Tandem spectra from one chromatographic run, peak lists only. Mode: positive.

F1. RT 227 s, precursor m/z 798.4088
-----
129.103 / 261
155.083 / 167
169.063 / 166
175.121 / 159
187.107 / 171
323.209 / 187
355.189 / 174
569.294 / 330
573.814 / 1000
574.315 / 914
574.815 / 258
609.812 / 198
658.332 / 184
699.380 / 442
700.385 / 194
791.336 / 182
795.374 / 174
798.413 / 790
-----

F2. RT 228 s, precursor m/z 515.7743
-----
112.086 / 183
120.081 / 953
129.101 / 254
136.076 / 217
166.086 / 556
175.073 / 162
217.097 / 173
226.130 / 259
235.107 / 350
253.117 / 323
254.123 / 219
263.104 / 359
263.139 / 1000
264.141 / 178
342.225 / 307
370.218 / 267
441.292 / 197
469.287 / 324
-----

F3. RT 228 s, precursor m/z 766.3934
-----
156.077 / 608
186.122 / 398
203.101 / 245
214.119 / 851
228.134 / 511
231.144 / 422
255.147 / 281
297.155 / 344
298.143 / 319
342.178 / 887
413.245 / 406
429.211 / 246
441.245 / 647
502.762 / 336
528.274 / 1000
651.309 / 380
750.362 / 251
750.375 / 263
-----

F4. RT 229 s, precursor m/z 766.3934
-----
156.077 / 581
157.098 / 383
200.141 / 343
203.102 / 474
214.119 / 707
228.134 / 659
231.146 / 679
297.153 / 346
342.177 / 1000
396.221 / 580
413.242 / 650
429.207 / 306
441.243 / 498
510.257 / 276
528.278 / 432
651.310 / 268
652.309 / 277
750.365 / 331
-----

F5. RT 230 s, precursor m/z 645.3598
-----
129.101 / 536
147.076 / 444
157.098 / 528
171.113 / 346
201.124 / 452
229.118 / 1000
270.180 / 553
286.140 / 926
342.201 / 281
357.212 / 293
385.208 / 776
386.211 / 201
399.223 / 925
416.249 / 238
456.245 / 394
470.296 / 335
498.290 / 673
569.325 / 329
-----

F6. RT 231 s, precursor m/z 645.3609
-----
129.101 / 459
147.077 / 259
157.097 / 232
171.112 / 367
201.123 / 515
228.135 / 231
229.118 / 1000
230.124 / 188
270.180 / 300
283.164 / 282
286.139 / 794
342.201 / 260
385.207 / 742
399.222 / 767
400.225 / 194
456.246 / 318
470.293 / 360
498.291 / 393
-----

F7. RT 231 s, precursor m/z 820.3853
-----
187.143 / 531
215.137 / 552
229.092 / 567
230.076 / 277
327.095 / 331
343.159 / 340
344.120 / 1000
345.114 / 314
412.182 / 275
457.206 / 367
541.226 / 507
558.250 / 838
559.245 / 386
637.280 / 316
653.317 / 366
654.303 / 253
671.333 / 507
820.389 / 751
-----

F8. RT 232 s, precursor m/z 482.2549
-----
110.071 / 433
120.081 / 259
129.102 / 1000
136.075 / 533
155.081 / 435
157.096 / 349
159.092 / 257
173.129 / 237
175.116 / 204
187.104 / 185
199.107 / 308
209.100 / 213
226.119 / 296
227.104 / 199
242.111 / 256
243.130 / 182
245.076 / 217
286.183 / 177
-----

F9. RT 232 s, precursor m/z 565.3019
-----
110.070 / 420
120.081 / 328
129.102 / 1000
136.075 / 261
145.097 / 349
159.113 / 986
169.096 / 358
169.134 / 210
185.165 / 216
187.107 / 392
201.122 / 391
204.134 / 291
213.160 / 271
244.128 / 480
300.183 / 230
345.189 / 212
383.188 / 234
415.224 / 271
-----

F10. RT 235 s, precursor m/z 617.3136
-----
101.069 / 462
129.065 / 610
129.102 / 601
136.076 / 869
147.077 / 569
155.080 / 452
161.076 / 464
185.167 / 636
198.084 / 469
212.099 / 574
213.159 / 471
215.113 / 634
216.099 / 1000
228.134 / 399
233.123 / 490
326.150 / 486
477.989 / 648
540.001 / 880
-----

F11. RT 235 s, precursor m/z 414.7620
-----
110.071 / 722
120.080 / 672
129.101 / 1000
136.076 / 386
143.117 / 293
153.102 / 209
158.094 / 205
159.115 / 226
169.133 / 217
171.113 / 248
173.131 / 317
181.135 / 197
187.142 / 230
201.068 / 236
201.123 / 263
224.173 / 285
242.189 / 259
254.151 / 222
-----

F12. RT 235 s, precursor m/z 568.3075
-----
102.053 / 237
110.070 / 206
120.080 / 203
129.102 / 875
136.075 / 500
141.103 / 315
143.118 / 218
150.060 / 202
159.089 / 544
159.112 / 416
185.164 / 1000
187.142 / 220
201.123 / 204
204.132 / 452
213.122 / 227
215.137 / 253
226.120 / 280
390.210 / 197
-----

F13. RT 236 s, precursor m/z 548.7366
-----
110.070 / 401
120.080 / 290
129.101 / 552
130.065 / 305
131.081 / 408
132.082 / 247
136.076 / 161
159.092 / 1000
170.059 / 233
173.127 / 180
187.085 / 136
201.123 / 147
202.085 / 152
203.101 / 139
230.076 / 163
235.111 / 298
261.158 / 137
285.159 / 150
-----

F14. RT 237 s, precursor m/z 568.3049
-----
110.070 / 321
120.081 / 166
129.102 / 1000
136.075 / 480
141.068 / 163
143.117 / 462
159.091 / 428
159.112 / 295
171.112 / 182
173.126 / 160
185.166 / 642
187.145 / 220
201.120 / 323
213.088 / 215
226.117 / 247
233.166 / 174
245.126 / 154
365.193 / 199
-----

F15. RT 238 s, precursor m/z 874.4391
-----
186.123 / 350
214.119 / 931
263.138 / 794
271.139 / 183
288.166 / 219
300.131 / 372
313.188 / 464
399.198 / 278
484.253 / 267
496.208 / 195
501.278 / 403
502.277 / 180
562.261 / 276
595.281 / 297
596.283 / 195
612.310 / 1000
613.310 / 358
874.441 / 510
-----

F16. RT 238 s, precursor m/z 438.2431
-----
110.072 / 394
120.080 / 407
129.102 / 1000
136.075 / 740
147.042 / 979
159.091 / 338
159.110 / 451
173.128 / 287
175.121 / 307
186.122 / 372
201.121 / 370
204.101 / 927
214.116 / 383
215.127 / 291
263.136 / 359
270.143 / 341
292.201 / 582
294.156 / 302
-----

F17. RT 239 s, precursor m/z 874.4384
-----
186.123 / 334
214.118 / 1000
263.140 / 499
283.101 / 151
288.166 / 195
300.129 / 378
313.187 / 447
381.185 / 160
399.199 / 271
427.230 / 254
484.253 / 245
501.276 / 314
502.273 / 143
513.241 / 186
595.283 / 186
612.308 / 876
613.311 / 341
874.434 / 388
-----

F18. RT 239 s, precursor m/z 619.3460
-----
110.071 / 80
129.068 / 76
129.102 / 118
143.118 / 180
171.112 / 98
216.097 / 105
291.940 / 63
331.956 / 76
351.962 / 83
393.970 / 185
413.976 / 145
415.971 / 103
455.986 / 221
475.995 / 169
477.988 / 465
540.004 / 1000
541.009 / 86
558.017 / 381
-----

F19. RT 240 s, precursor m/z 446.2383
-----
110.069 / 159
120.080 / 52
129.102 / 307
136.076 / 158
143.119 / 188
185.164 / 83
197.131 / 62
226.156 / 141
227.153 / 51
233.150 / 88
237.134 / 90
254.160 / 192
271.060 / 1000
272.062 / 136
310.177 / 85
365.195 / 58
382.218 / 96
407.228 / 64
-----

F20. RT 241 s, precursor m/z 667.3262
-----
110.069 / 208
120.080 / 114
129.102 / 1000
136.077 / 139
143.117 / 141
147.075 / 152
148.060 / 153
157.099 / 119
173.130 / 171
201.124 / 135
226.155 / 307
240.137 / 106
242.187 / 151
244.129 / 109
302.170 / 113
365.186 / 145
407.233 / 330
622.028 / 330
-----

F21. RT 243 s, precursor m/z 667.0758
-----
110.071 / 144
129.102 / 1000
136.076 / 164
148.062 / 174
171.077 / 155
173.128 / 270
201.125 / 147
211.147 / 137
213.159 / 242
226.155 / 327
244.130 / 214
245.078 / 135
253.095 / 146
310.177 / 164
365.197 / 149
407.228 / 220
505.181 / 140
622.028 / 223
-----

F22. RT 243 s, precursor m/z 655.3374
-----
102.054 / 280
120.081 / 450
129.104 / 379
136.074 / 347
143.115 / 243
159.091 / 469
183.150 / 380
186.090 / 242
199.076 / 259
211.144 / 423
240.136 / 267
245.075 / 254
245.111 / 506
324.227 / 308
342.094 / 333
478.306 / 251
576.281 / 260
655.339 / 1000
-----

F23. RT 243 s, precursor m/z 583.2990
-----
110.071 / 568
120.079 / 654
129.102 / 1000
130.050 / 405
133.058 / 331
136.076 / 514
159.089 / 613
169.098 / 319
171.115 / 309
183.150 / 426
187.140 / 315
201.127 / 424
213.093 / 343
226.151 / 309
228.134 / 418
229.115 / 430
235.143 / 335
333.700 / 354
-----

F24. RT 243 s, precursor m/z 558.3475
-----
102.054 / 143
110.071 / 200
120.080 / 405
129.103 / 298
136.073 / 180
156.078 / 227
171.149 / 295
173.128 / 140
185.167 / 143
199.144 / 335
199.181 / 854
226.115 / 145
227.175 / 1000
228.178 / 220
233.112 / 212
240.138 / 135
313.158 / 136
326.242 / 440
-----

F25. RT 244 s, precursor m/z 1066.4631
-----
202.081 / 146
263.138 / 542
288.151 / 143
342.141 / 230
378.166 / 249
384.188 / 175
471.205 / 142
489.228 / 203
507.212 / 148
542.261 / 202
560.263 / 157
586.212 / 150
604.217 / 324
671.290 / 147
689.304 / 312
804.332 / 986
805.333 / 304
1066.467 / 1000
-----

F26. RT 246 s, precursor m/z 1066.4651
-----
201.123 / 158
263.138 / 395
271.106 / 250
378.167 / 196
403.149 / 169
489.224 / 272
517.177 / 157
524.247 / 217
543.234 / 159
560.263 / 220
586.218 / 164
604.216 / 267
654.270 / 185
689.308 / 369
787.311 / 172
804.333 / 775
805.340 / 172
1066.468 / 1000
-----

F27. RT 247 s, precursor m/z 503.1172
-----
110.071 / 43
120.080 / 30
129.102 / 117
130.085 / 24
136.076 / 30
155.083 / 21
234.143 / 35
255.066 / 1000
256.068 / 166
-----

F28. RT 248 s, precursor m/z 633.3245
-----
110.070 / 942
120.080 / 1000
129.101 / 979
159.077 / 583
171.115 / 668
185.127 / 697
205.098 / 540
215.138 / 580
217.132 / 807
227.102 / 669
242.151 / 537
254.150 / 804
272.161 / 736
350.168 / 590
357.247 / 542
361.223 / 538
385.243 / 665
631.350 / 486
-----

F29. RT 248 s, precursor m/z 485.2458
-----
110.070 / 1000
120.080 / 715
129.101 / 832
136.076 / 673
155.081 / 199
156.078 / 191
159.088 / 265
171.112 / 362
173.128 / 276
195.087 / 235
201.126 / 243
212.103 / 213
215.136 / 281
223.106 / 302
226.116 / 241
235.108 / 185
244.127 / 189
431.243 / 176
-----

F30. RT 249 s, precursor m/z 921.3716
-----
130.063 / 115
131.081 / 150
133.059 / 234
159.091 / 1000
160.095 / 142
187.083 / 133
229.121 / 140
230.077 / 201
231.060 / 209
248.088 / 490
285.087 / 174
302.113 / 427
345.156 / 228
361.170 / 174
460.177 / 328
461.185 / 153
913.859 / 117
921.377 / 237
-----

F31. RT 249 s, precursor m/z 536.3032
-----
110.070 / 337
120.081 / 362
129.102 / 984
136.074 / 522
159.089 / 253
185.165 / 1000
186.166 / 239
187.105 / 204
201.088 / 217
201.123 / 665
204.134 / 363
213.157 / 423
229.121 / 342
244.093 / 466
258.107 / 222
285.075 / 513
315.129 / 412
328.187 / 333
-----

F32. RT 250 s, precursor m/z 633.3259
-----
110.071 / 1000
120.081 / 453
129.101 / 808
159.091 / 383
173.128 / 534
185.129 / 580
201.122 / 435
205.094 / 391
215.141 / 400
227.104 / 471
229.152 / 368
242.150 / 347
254.152 / 439
272.163 / 334
350.170 / 406
361.220 / 351
385.241 / 444
631.339 / 470
-----

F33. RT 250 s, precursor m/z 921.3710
-----
133.062 / 169
159.090 / 1000
187.088 / 103
230.078 / 190
230.128 / 140
231.061 / 210
248.085 / 646
285.087 / 159
302.113 / 464
345.157 / 159
361.168 / 123
404.162 / 101
460.180 / 306
797.829 / 111
912.853 / 110
919.443 / 99
919.462 / 140
921.377 / 272
-----

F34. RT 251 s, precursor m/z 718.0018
-----
129.102 / 428
159.089 / 138
175.119 / 103
185.163 / 1000
186.170 / 239
187.106 / 161
205.102 / 145
213.159 / 715
229.125 / 109
232.113 / 106
272.173 / 126
287.100 / 100
326.182 / 205
343.209 / 222
414.247 / 408
415.247 / 239
529.274 / 206
701.316 / 173
-----

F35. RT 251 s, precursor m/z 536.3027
-----
102.054 / 240
110.071 / 559
120.080 / 259
127.088 / 248
129.101 / 1000
136.075 / 643
155.080 / 197
159.091 / 426
170.062 / 311
185.164 / 580
201.124 / 261
213.161 / 256
226.119 / 220
229.121 / 250
240.134 / 211
258.109 / 231
315.129 / 253
440.269 / 196
-----

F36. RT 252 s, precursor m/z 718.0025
-----
110.069 / 132
120.079 / 157
127.049 / 120
129.102 / 302
171.146 / 154
185.164 / 1000
186.166 / 182
213.159 / 733
214.164 / 128
230.077 / 189
232.110 / 145
272.173 / 128
326.179 / 143
343.205 / 248
414.246 / 392
529.268 / 137
530.276 / 135
701.324 / 302
-----

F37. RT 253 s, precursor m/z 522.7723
-----
110.070 / 246
120.080 / 342
129.101 / 1000
136.076 / 202
143.117 / 599
159.090 / 338
166.088 / 130
169.098 / 230
171.112 / 178
173.077 / 234
201.069 / 159
217.131 / 131
226.120 / 191
237.130 / 130
240.135 / 143
373.172 / 186
386.216 / 183
521.251 / 145
-----

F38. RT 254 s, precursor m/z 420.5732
-----
110.071 / 624
129.101 / 181
136.074 / 150
159.091 / 213
166.060 / 130
169.133 / 341
170.060 / 205
185.102 / 234
211.146 / 164
221.104 / 152
227.103 / 178
253.166 / 1000
254.168 / 173
270.192 / 511
328.222 / 145
341.265 / 222
369.260 / 151
412.304 / 198
-----

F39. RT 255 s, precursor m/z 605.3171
-----
110.071 / 960
120.079 / 262
129.102 / 473
136.074 / 294
156.076 / 924
169.094 / 382
185.164 / 1000
186.123 / 221
187.143 / 303
201.123 / 317
213.159 / 299
214.117 / 221
215.138 / 199
255.147 / 254
329.146 / 402
403.714 / 354
423.230 / 272
517.281 / 289
-----

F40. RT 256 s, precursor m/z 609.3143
-----
110.071 / 221
120.079 / 259
129.102 / 534
136.075 / 339
147.074 / 146
156.076 / 150
159.112 / 1000
173.129 / 165
186.123 / 451
187.107 / 231
201.121 / 199
214.119 / 259
216.133 / 147
251.102 / 148
329.144 / 504
403.716 / 233
517.282 / 310
566.811 / 145
-----

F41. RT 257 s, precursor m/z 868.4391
-----
120.081 / 240
129.102 / 532
156.076 / 460
200.138 / 289
214.118 / 230
228.133 / 326
255.143 / 317
319.138 / 486
354.213 / 244
390.213 / 614
391.215 / 258
418.209 / 444
546.265 / 313
617.340 / 241
645.335 / 658
732.364 / 491
849.441 / 239
868.438 / 1000
-----

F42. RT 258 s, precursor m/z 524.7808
-----
102.053 / 172
110.072 / 237
120.079 / 365
125.071 / 161
129.102 / 518
136.075 / 859
137.078 / 180
159.091 / 302
171.149 / 1000
175.121 / 233
199.145 / 482
233.127 / 158
235.143 / 146
256.145 / 212
284.138 / 239
344.184 / 421
344.684 / 198
404.226 / 204
-----

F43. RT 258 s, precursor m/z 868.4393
-----
110.071 / 307
120.079 / 273
129.102 / 645
156.077 / 589
228.132 / 362
255.145 / 354
319.140 / 500
390.212 / 972
418.206 / 335
518.269 / 246
529.242 / 266
546.265 / 509
645.331 / 516
651.306 / 309
732.366 / 509
750.377 / 270
849.436 / 333
868.439 / 1000
-----

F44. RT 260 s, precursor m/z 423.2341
-----
110.070 / 800
120.079 / 328
129.101 / 470
136.074 / 273
159.090 / 203
167.088 / 176
169.133 / 402
170.061 / 170
185.100 / 266
221.104 / 188
253.166 / 1000
254.164 / 198
267.109 / 163
270.192 / 559
341.263 / 170
368.275 / 177
369.256 / 159
412.302 / 304
-----

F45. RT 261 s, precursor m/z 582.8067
-----
110.071 / 1000
120.080 / 499
129.102 / 641
147.113 / 243
169.096 / 252
185.165 / 876
187.144 / 843
209.103 / 236
213.160 / 309
215.140 / 254
226.119 / 241
258.095 / 230
262.140 / 268
275.127 / 232
284.126 / 280
296.135 / 243
433.197 / 236
469.254 / 379
-----

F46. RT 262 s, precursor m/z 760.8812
-----
101.069 / 121
114.054 / 98
120.080 / 198
129.102 / 1000
130.105 / 88
239.148 / 127
240.134 / 406
241.136 / 89
242.113 / 194
258.144 / 73
279.168 / 206
318.093 / 73
407.265 / 107
427.230 / 101
555.285 / 104
695.333 / 75
695.833 / 100
760.881 / 639
-----

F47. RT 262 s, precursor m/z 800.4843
-----
129.102 / 184
171.113 / 186
242.149 / 271
284.198 / 273
299.172 / 201
313.187 / 395
370.206 / 214
384.224 / 289
412.254 / 397
455.298 / 224
469.280 / 230
483.290 / 1000
484.294 / 193
582.358 / 884
583.360 / 294
695.443 / 399
696.443 / 180
800.482 / 425
-----

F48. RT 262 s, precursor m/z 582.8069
-----
110.071 / 1000
120.079 / 407
129.101 / 457
141.102 / 303
169.097 / 382
173.127 / 217
181.108 / 181
185.165 / 934
187.144 / 853
209.101 / 357
213.158 / 292
215.138 / 296
237.130 / 178
262.140 / 282
284.123 / 285
296.135 / 348
405.205 / 245
462.252 / 246
-----

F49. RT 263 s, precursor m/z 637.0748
-----
110.070 / 229
120.079 / 144
129.102 / 1000
130.064 / 188
136.075 / 914
159.091 / 580
185.164 / 832
202.084 / 141
213.158 / 287
222.076 / 153
226.116 / 181
239.105 / 228
244.129 / 186
251.121 / 182
252.113 / 208
309.129 / 139
380.170 / 160
389.132 / 137
-----

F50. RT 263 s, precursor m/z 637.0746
-----
102.052 / 210
110.070 / 346
120.080 / 177
129.102 / 1000
136.075 / 870
145.060 / 134
159.091 / 476
185.164 / 699
186.124 / 131
195.091 / 131
201.122 / 139
202.084 / 188
213.159 / 228
226.118 / 179
239.102 / 189
244.130 / 182
247.106 / 175
251.120 / 197
-----

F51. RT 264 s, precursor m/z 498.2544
-----
110.070 / 149
119.050 / 137
120.080 / 460
127.087 / 152
129.102 / 864
136.076 / 1000
137.078 / 187
147.044 / 116
159.112 / 326
169.098 / 190
178.086 / 148
186.123 / 197
214.115 / 119
216.133 / 138
223.107 / 170
233.091 / 168
251.104 / 299
332.161 / 133
-----

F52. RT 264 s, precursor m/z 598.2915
-----
110.071 / 1000
120.080 / 260
129.102 / 869
136.075 / 290
143.118 / 225
166.059 / 178
171.078 / 173
185.093 / 168
187.141 / 242
201.124 / 261
207.123 / 230
213.086 / 202
226.117 / 241
235.120 / 355
240.135 / 218
247.108 / 293
269.160 / 489
310.210 / 170
-----

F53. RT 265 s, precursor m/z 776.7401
-----
110.070 / 646
129.103 / 647
141.104 / 248
169.095 / 278
173.130 / 235
185.093 / 224
185.165 / 1000
186.166 / 295
213.159 / 538
226.120 / 302
296.194 / 410
314.208 / 231
462.252 / 307
464.252 / 220
469.257 / 327
469.761 / 219
476.256 / 252
776.741 / 685
-----

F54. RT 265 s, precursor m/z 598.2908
-----
110.071 / 1000
120.080 / 284
129.101 / 964
136.076 / 553
166.061 / 268
173.126 / 232
183.148 / 236
185.092 / 192
197.131 / 232
213.088 / 237
215.137 / 374
223.106 / 195
223.156 / 210
226.118 / 326
240.134 / 251
243.139 / 281
269.158 / 332
598.286 / 194
-----

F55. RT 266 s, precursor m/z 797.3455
-----
129.101 / 1000
132.102 / 141
143.118 / 169
159.077 / 139
183.149 / 184
189.123 / 184
213.086 / 259
226.119 / 250
240.132 / 172
244.130 / 133
289.148 / 107
290.173 / 134
350.083 / 201
412.253 / 113
691.282 / 120
741.304 / 132
788.852 / 107
797.343 / 323
-----

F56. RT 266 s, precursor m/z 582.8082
-----
110.071 / 862
120.081 / 207
129.101 / 256
141.102 / 162
147.113 / 177
169.096 / 301
185.164 / 1000
187.144 / 823
209.102 / 244
213.160 / 342
215.139 / 216
262.140 / 258
278.123 / 162
284.126 / 279
296.135 / 280
405.202 / 163
433.196 / 193
533.292 / 197
-----

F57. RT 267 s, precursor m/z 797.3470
-----
129.102 / 1000
132.102 / 118
143.117 / 89
183.148 / 102
185.088 / 149
189.122 / 130
213.087 / 219
226.118 / 320
240.133 / 213
244.128 / 163
263.135 / 89
290.170 / 111
313.186 / 145
585.255 / 129
602.277 / 93
740.805 / 93
788.343 / 100
797.346 / 291
-----

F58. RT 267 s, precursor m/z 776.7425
-----
110.070 / 255
129.100 / 574
147.114 / 184
185.165 / 1000
186.168 / 247
213.159 / 808
215.137 / 194
226.119 / 218
255.064 / 192
296.196 / 258
314.206 / 275
388.101 / 194
438.230 / 184
469.260 / 190
571.797 / 198
647.326 / 272
670.350 / 218
776.741 / 584
-----

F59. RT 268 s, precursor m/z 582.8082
-----
110.071 / 958
120.081 / 350
129.102 / 256
130.086 / 191
141.102 / 254
169.097 / 313
185.165 / 1000
187.143 / 932
209.103 / 417
213.159 / 418
215.138 / 262
262.139 / 330
278.126 / 193
284.124 / 365
296.135 / 453
405.202 / 236
433.193 / 217
469.257 / 222
-----

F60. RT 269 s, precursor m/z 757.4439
-----
129.102 / 563
199.179 / 271
201.123 / 221
227.173 / 282
240.135 / 212
270.179 / 244
286.141 / 511
342.203 / 1000
343.204 / 176
385.208 / 364
399.224 / 277
427.285 / 249
455.284 / 177
456.237 / 219
498.293 / 269
611.372 / 320
612.371 / 177
757.443 / 294
-----

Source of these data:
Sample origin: Mus musculus
Mass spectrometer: maXis
Preparation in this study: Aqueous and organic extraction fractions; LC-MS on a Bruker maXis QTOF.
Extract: aqueous
Data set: Mouse dataset
Keywords: Mouse
